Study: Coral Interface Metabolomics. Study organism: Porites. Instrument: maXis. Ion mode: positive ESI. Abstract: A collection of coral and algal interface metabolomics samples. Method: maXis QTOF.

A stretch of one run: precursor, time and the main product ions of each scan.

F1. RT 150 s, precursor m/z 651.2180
560.056 11
517.839 14
467.814 10
417.099 11
413.199 10
361.043 10
338.711 14
338.104 25
337.104 100
328.008 10
296.873 12
277.973 11
216.104 13
186.048 13

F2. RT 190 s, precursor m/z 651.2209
580.845 12
559.186 13
451.091 12
448.161 12
412.928 13
340.066 12
338.111 21
337.104 100
336.115 15
301.144 12
258.118 12
247.818 14
243.975 11
172.117 11

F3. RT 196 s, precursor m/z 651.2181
596.932 14
581.224 13
480.187 14
462.318 16
442.131 15
407.064 14
368.916 15
338.111 17
337.106 100
301.149 14
219.020 17
211.063 13
169.062 16
158.110 15

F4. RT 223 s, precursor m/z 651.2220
541.217 9
375.832 12
365.146 9
355.205 12
338.109 31
337.106 100
302.161 10
283.844 9
183.121 11
129.051 11
120.104 11
120.082 11
93.066 10
86.115 10

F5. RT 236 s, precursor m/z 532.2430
532.243 100
429.100 15
413.181 19
368.229 19
368.164 23
367.211 16
367.164 72
355.258 18
336.144 29
335.175 18
335.137 44
318.123 15
186.917 15
151.048 15

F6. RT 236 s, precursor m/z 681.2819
446.072 9
422.038 9
408.437 9
368.178 11
367.215 14
367.164 100
365.141 12
338.104 9
337.105 21
333.130 10
293.162 12
223.096 10
219.132 10
202.075 10

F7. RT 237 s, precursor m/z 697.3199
697.319 100
681.441 8
539.669 6
533.240 7
532.232 10
501.217 11
500.215 11
426.945 6
368.173 7
367.163 12
361.421 6
335.137 11
309.188 6
185.168 6

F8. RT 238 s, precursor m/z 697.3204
697.320 100
579.276 6
579.127 6
532.243 14
500.277 6
500.221 14
403.196 6
392.936 6
367.165 22
355.288 6
335.138 17
331.246 6
261.059 7
246.846 6

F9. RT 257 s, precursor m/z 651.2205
620.245 12
573.773 12
421.247 12
369.054 13
353.073 12
339.107 15
338.139 14
337.105 100
326.876 13
317.138 15
293.132 14
195.926 18
181.096 13
135.121 12

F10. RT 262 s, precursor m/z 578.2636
578.262 100
415.185 5
414.187 14
413.186 35
337.100 4
336.142 4
335.136 31
292.125 6
268.098 3
266.114 4
248.108 17
202.085 4
188.070 4
127.037 3

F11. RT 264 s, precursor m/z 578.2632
578.262 100
558.895 2
492.143 2
415.188 2
414.188 12
413.183 34
337.195 2
336.145 10
335.139 28
309.159 3
291.063 3
249.114 4
248.107 14
188.067 3

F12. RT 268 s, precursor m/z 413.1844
413.185 100
411.319 13
289.128 11
271.015 11
263.015 11
249.106 24
248.107 36
240.068 11
228.142 11
209.055 11
186.138 12
159.009 11
158.011 12
156.090 11

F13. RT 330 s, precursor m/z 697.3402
697.339 100
541.065 7
535.284 20
525.045 6
331.101 8
302.095 7
256.120 7
242.201 7
241.198 7
234.129 7
218.042 6
177.161 6
175.151 7
132.108 7

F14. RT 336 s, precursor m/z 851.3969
816.144 13
808.001 26
613.023 14
583.191 13
557.233 16
473.247 14
440.782 14
438.194 21
437.196 100
412.182 15
381.786 19
285.320 13
281.218 14
270.806 17

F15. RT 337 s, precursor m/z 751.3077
657.216 10
605.271 10
537.284 8
477.872 10
439.221 9
438.197 25
437.194 100
408.305 11
399.118 8
375.077 9
338.123 9
249.182 11
128.954 10
115.097 9

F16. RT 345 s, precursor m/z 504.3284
504.331 100
487.375 12
461.313 17
460.318 14
447.031 12
432.312 17
408.823 12
380.924 12
373.254 16
220.801 13
194.929 13
136.088 14
121.102 13
95.085 14

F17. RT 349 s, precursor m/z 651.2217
396.720 15
338.111 22
337.177 14
337.104 100
309.681 18
279.158 17
278.936 13
247.204 16
222.168 13
219.218 16
193.085 13
185.041 13
122.108 16
52.955 15

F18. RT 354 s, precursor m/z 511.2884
511.287 100
508.402 10
480.017 9
473.187 10
417.201 10
376.283 9
355.247 10
315.198 9
257.066 9
216.943 9
174.131 11
154.092 10
126.061 10
119.089 11

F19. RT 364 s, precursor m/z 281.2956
281.296 100
221.108 9
209.204 25
202.836 10
193.063 10
167.157 9
163.042 10
153.146 9
137.064 11
121.074 11
112.993 9
99.086 11
98.082 10
97.077 22

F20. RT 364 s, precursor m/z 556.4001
400.016 11
361.236 12
345.195 11
312.272 11
293.986 14
243.286 35
243.094 11
242.284 100
212.118 12
175.082 11
170.025 11
133.109 14
121.098 13
107.047 12

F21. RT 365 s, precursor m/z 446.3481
446.349 25
372.138 13
312.887 12
237.154 20
236.195 21
236.151 100
214.097 13
162.052 12
160.011 12
154.058 15
136.174 17
125.063 16
116.076 13
87.044 12

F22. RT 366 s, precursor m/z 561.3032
561.295 69
559.259 26
506.307 21
460.935 25
344.195 21
337.102 47
329.898 25
268.094 21
242.287 23
227.185 22
135.086 23
132.129 26
132.102 83
104.109 100

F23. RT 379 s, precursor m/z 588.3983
588.399 100
502.958 2
337.140 3
335.227 2
332.949 2
316.894 2
282.813 2
279.173 3
235.963 2
226.889 2
226.144 4
177.956 2
172.211 2
109.106 2

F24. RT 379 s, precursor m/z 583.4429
487.204 10
461.016 10
459.000 10
320.193 10
258.192 10
257.191 18
251.213 16
250.218 25
227.144 19
226.145 100
208.099 10
115.076 44
109.100 10
95.049 10

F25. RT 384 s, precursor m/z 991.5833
991.576 100
878.031 11
654.278 11
646.229 12
546.354 11
545.016 11
544.357 16
520.113 12
497.325 11
453.213 12
329.263 12
321.236 12
293.207 13
277.176 12

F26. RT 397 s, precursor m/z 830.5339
789.603 13
617.089 12
608.434 12
520.312 14
513.110 16
505.346 45
504.343 100
502.330 12
446.268 19
445.272 39
181.085 14
116.106 12
104.109 22
98.097 17

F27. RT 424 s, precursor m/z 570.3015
500.278 13
499.268 20
498.284 35
402.221 15
385.220 63
384.214 100
384.144 16
375.131 13
337.114 12
333.188 13
325.914 13
160.035 43
157.098 12
79.094 12

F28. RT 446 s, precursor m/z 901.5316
840.476 19
683.452 10
520.506 20
519.499 33
518.497 100
501.485 15
500.572 10
500.481 53
458.698 10
367.021 10
366.038 10
263.247 13
262.254 20
257.152 11

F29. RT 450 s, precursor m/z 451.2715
449.301 17
393.973 14
385.313 14
323.209 16
322.989 23
263.255 24
262.253 100
245.221 14
168.992 16
158.909 15
111.119 15
96.923 15
95.090 16
82.069 14

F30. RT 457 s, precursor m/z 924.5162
923.016 28
922.191 7
922.012 100
901.732 7
800.494 7
726.134 7
540.477 7
518.546 7
406.029 42
389.025 7
348.943 8
344.968 33
341.163 7
339.938 8

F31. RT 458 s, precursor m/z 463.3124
463.315 100
460.415 6
430.345 6
428.330 5
418.351 5
348.223 7
271.172 5
251.096 5
225.122 19
207.113 19
189.120 6
135.080 6
97.064 6
79.057 6

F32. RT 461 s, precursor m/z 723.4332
544.399 11
464.321 13
463.358 12
391.932 14
375.215 12
374.219 33
373.212 100
371.165 18
365.142 14
331.224 13
259.135 12
224.041 12
224.000 14
111.121 14

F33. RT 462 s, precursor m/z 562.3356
562.332 100
402.944 12
390.194 10
340.052 11
339.158 16
338.205 13
338.157 79
336.145 14
241.106 67
204.183 11
199.111 10
176.067 33
161.018 11
122.059 12

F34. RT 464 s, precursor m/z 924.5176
923.016 25
922.012 100
822.345 6
807.269 6
623.407 7
406.027 15
404.854 7
364.986 6
362.985 13
361.002 7
344.976 17
339.176 6
283.027 6
211.054 6

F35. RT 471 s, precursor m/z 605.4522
548.234 8
547.230 8
546.220 16
545.219 22
530.121 8
493.256 8
488.214 8
369.210 8
326.217 21
325.266 13
325.214 100
293.095 8
292.193 9
162.049 8

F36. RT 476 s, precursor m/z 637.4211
637.421 100
620.253 24
619.258 31
588.231 8
587.235 15
561.239 15
560.238 22
559.232 47
546.349 6
545.355 8
545.216 6
499.218 7
337.107 7
295.167 11

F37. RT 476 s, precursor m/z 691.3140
691.314 100
671.333 10
670.325 14
621.374 10
560.231 9
473.395 10
376.314 10
357.243 11
337.103 19
330.942 9
154.972 9
149.061 10
96.923 11
83.051 9

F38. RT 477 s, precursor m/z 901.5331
901.544 13
824.485 12
823.460 14
822.464 21
520.492 30
519.496 53
518.495 100
501.494 20
500.485 28
366.033 21
281.305 12
280.259 14
262.257 25
245.229 19

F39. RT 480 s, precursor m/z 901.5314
901.536 8
899.593 11
706.297 8
519.494 25
518.490 100
501.485 10
500.480 19
413.062 8
399.246 8
366.033 11
342.004 8
337.111 8
301.191 7
262.287 8

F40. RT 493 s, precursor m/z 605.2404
605.237 100
603.432 37
603.308 46
550.255 29
547.236 74
546.227 99
517.239 25
515.349 41
473.192 41
427.266 25
316.152 25
293.215 25
235.131 30
225.156 27

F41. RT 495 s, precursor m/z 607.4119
607.413 100
605.233 24
550.258 11
548.246 19
516.348 14
515.357 22
391.314 10
377.255 18
337.106 15
333.250 11
280.266 14
237.110 12
231.130 10
205.122 12

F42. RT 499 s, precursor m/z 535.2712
535.267 100
510.372 9
508.281 9
507.280 16
497.280 15
447.221 25
435.251 16
433.236 9
433.207 9
353.305 10
213.136 10
196.977 10
189.073 10
95.054 10

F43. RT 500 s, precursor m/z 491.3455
491.344 100
446.325 7
364.173 14
363.175 32
308.112 17
307.111 49
251.047 27
207.108 22
179.079 7
137.134 7
121.039 10
112.122 7
109.100 7
85.032 7

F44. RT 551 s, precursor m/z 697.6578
453.108 8
421.406 8
419.198 8
363.295 8
361.328 49
360.323 100
352.816 9
304.915 10
269.927 9
211.045 8
206.897 8
197.041 8
190.023 9
90.974 8

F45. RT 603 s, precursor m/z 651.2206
647.504 21
387.165 17
376.203 27
348.903 18
341.190 16
339.115 17
338.110 34
337.106 100
305.926 16
292.204 14
227.030 15
198.862 16
190.020 18
163.000 14

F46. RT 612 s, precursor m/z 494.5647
494.568 100
492.514 13
349.196 13
321.136 17
218.089 16
189.037 19
184.889 16
176.078 22
174.061 16
169.085 13
157.107 17
125.020 16
87.979 14
82.944 15

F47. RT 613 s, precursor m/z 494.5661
494.564 100
357.145 23
349.125 13
281.151 15
223.884 19
208.044 16
196.004 14
195.128 13
182.887 13
181.098 14
171.008 14
152.009 13
149.063 17
147.097 13

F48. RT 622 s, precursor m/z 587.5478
587.545 100
535.342 12
459.336 21
326.139 12
305.157 12
274.268 10
264.203 11
242.859 12
191.008 11
161.023 13
158.033 11
147.020 12
130.164 13
90.061 11

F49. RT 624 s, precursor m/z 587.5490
587.548 100
474.429 8
460.376 7
399.246 7
282.967 7
281.131 8
230.979 7
217.207 8
206.898 16
172.120 7
147.015 10
135.005 9
124.091 7
121.069 8

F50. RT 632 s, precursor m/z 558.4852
558.485 100
516.425 14
393.180 14
265.273 13
264.853 14
264.273 13
216.918 14
185.984 14
181.088 13
166.105 15
114.089 14
111.050 16
87.977 14
69.079 16

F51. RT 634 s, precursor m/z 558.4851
558.486 100
371.202 6
335.001 6
311.878 6
282.284 10
226.955 9
226.024 6
225.149 7
216.929 6
206.888 6
198.870 7
147.019 7
109.101 7
104.007 6

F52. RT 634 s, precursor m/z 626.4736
581.204 16
559.486 27
558.484 100
411.419 14
326.997 14
309.922 15
301.087 17
226.956 17
220.004 18
206.896 19
158.969 15
148.014 17
147.012 15
85.103 14

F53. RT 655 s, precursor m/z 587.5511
587.552 100
505.365 13
420.196 12
377.272 12
337.115 14
311.149 12
256.821 11
216.921 14
182.125 11
158.964 11
147.018 12
145.937 15
117.094 12
90.980 12

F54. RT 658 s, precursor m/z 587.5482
587.549 100
585.113 10
457.307 11
444.345 11
389.170 11
337.103 16
294.092 12
276.042 11
257.043 11
216.931 18
206.888 11
147.015 21
128.952 10
127.087 11

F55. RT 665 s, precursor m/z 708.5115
665.464 16
664.465 46
663.455 80
608.392 23
607.389 100
554.335 12
552.334 30
551.324 66
495.266 41
440.220 13
439.207 19
272.802 12
243.761 12
189.125 13

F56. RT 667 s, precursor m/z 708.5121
666.469 12
665.467 19
664.459 62
663.455 71
608.397 39
607.398 100
553.340 29
552.332 32
551.324 64
496.270 45
495.266 51
407.442 14
208.897 12
123.044 13

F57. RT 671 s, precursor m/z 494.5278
494.530 100
363.177 16
287.823 12
270.282 13
267.203 12
233.032 12
185.020 14
184.892 12
179.077 14
151.019 14
148.012 18
135.002 12
133.086 14
91.054 12

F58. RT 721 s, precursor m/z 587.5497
587.548 100
578.492 13
459.328 18
314.130 21
254.089 13
232.062 14
228.004 14
216.924 12
216.891 13
206.896 12
184.885 15
123.064 14
90.978 13
87.998 16

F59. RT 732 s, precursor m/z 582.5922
299.304 46
286.863 17
283.281 27
282.279 100
281.296 31
251.023 15
226.867 16
181.085 15
158.968 16
147.022 14
142.165 17
138.908 19
82.950 14
68.019 18

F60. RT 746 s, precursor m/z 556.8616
431.227 54
352.114 53
337.111 77
267.856 52
230.984 56
226.953 99
216.921 81
212.098 64
198.859 73
177.111 58
168.045 53
158.967 100
133.986 55
90.980 70
